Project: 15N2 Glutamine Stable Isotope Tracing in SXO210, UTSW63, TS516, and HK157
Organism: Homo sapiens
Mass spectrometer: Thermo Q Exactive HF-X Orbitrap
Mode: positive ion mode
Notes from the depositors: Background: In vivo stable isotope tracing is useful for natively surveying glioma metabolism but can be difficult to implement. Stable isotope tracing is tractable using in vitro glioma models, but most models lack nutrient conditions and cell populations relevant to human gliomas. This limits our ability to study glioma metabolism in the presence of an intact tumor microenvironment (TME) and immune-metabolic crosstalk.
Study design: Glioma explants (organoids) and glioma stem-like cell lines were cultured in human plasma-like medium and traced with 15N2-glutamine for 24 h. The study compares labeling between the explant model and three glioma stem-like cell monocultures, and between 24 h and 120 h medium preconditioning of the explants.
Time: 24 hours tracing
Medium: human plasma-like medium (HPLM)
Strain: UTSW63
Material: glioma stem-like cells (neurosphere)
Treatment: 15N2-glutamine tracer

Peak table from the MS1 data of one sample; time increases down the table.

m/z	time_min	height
114.055	3.44	2.5e4
775.636	3.44	2.1e4
387.135	3.44	2.1e4
156.113	3.44	2.1e4
778.571	3.44	2.0e4
223.080	3.44	1.9e4
198.185	3.46	3.2e4
115.086	3.46	2.3e4
840.571	3.46	2.1e4
96.080	3.46	2.0e4
232.065	3.50	4.8e4
319.135	3.50	3.5e4
212.037	3.50	2.5e4
211.136	3.50	2.4e4
124.039	3.50	2.2e4
110.060	3.50	2.2e4
212.101	3.52	4.0e4
127.061	3.52	3.5e4
142.122	3.52	2.3e4
310.200	3.54	5.2e4
97.064	3.54	2.6e4
150.026	3.54	2.3e4
313.174	3.54	2.2e4
83.046	3.54	2.1e4
164.091	3.56	2.1e5
153.063	3.58	2.4e5
126.055	3.60	2.0e4
146.081	3.61	8.6e4
251.991	3.61	5.1e4
194.153	3.61	2.4e4
274.976	3.61	2.2e4
139.914	3.63	1.6e5
289.946	3.63	7.7e4
141.912	3.63	2.7e4
226.054	3.63	2.1e4
152.106	3.63	2.0e4
262.936	3.65	3.0e4
246.242	3.67	2.3e4
268.103	3.67	2.1e4
169.037	3.69	6.6e4
213.941	3.69	2.7e4
197.967	3.71	5.0e4
75.067	3.71	3.6e4
145.097	3.71	3.3e4
118.068	3.71	2.9e4
283.174	3.71	2.0e4
257.099	3.73	6.0e4
266.171	3.73	3.9e4
252.048	3.73	3.3e4
184.133	3.73	2.5e4
100.039	3.73	2.5e4
98.071	3.73	2.1e4
252.108	3.75	9.1e4
217.106	3.75	4.3e4
214.098	3.75	2.5e4
300.963	3.75	2.3e4
226.903	3.75	2.3e4
250.177	3.75	2.2e4
250.093	3.75	2.0e4
207.158	3.77	2.7e4
202.143	3.77	2.5e4
156.138	3.77	2.5e4
209.153	3.77	2.3e4
273.073	3.79	2.8e4
165.990	3.81	2.7e4
149.023	3.83	1.8e5
239.138	3.83	2.1e4
212.089	3.83	2.1e4
117.065	3.83	1.9e4
365.206	3.85	2.8e4
245.112	3.85	2.2e4
98.984	3.85	2.0e4
788.539	3.87	2.2e4
240.881	3.89	3.0e4
115.086	3.89	2.3e4
828.510	3.89	2.1e4
129.065	3.91	2.3e4
167.078	3.95	4.8e4
232.952	3.95	2.3e4
118.068	3.97	2.2e4
230.988	3.97	2.2e4
114.893	4.01	3.0e4
250.093	4.01	2.2e4
200.237	4.05	2.8e4
116.027	4.05	2.3e4
258.278	4.05	2.3e4
174.112	4.07	4.4e4
176.037	4.07	4.4e4
118.119	4.07	3.7e4
628.380	4.07	2.4e4
146.980	4.07	2.2e4
118.125	4.08	4.6e4
118.147	4.08	3.9e4
584.353	4.08	2.1e4
100.112	4.10	7.5e4
252.048	4.10	2.3e4
143.117	4.10	2.1e4
142.086	4.10	2.0e4
156.076	4.12	1.9e4
148.096	4.14	9.5e4
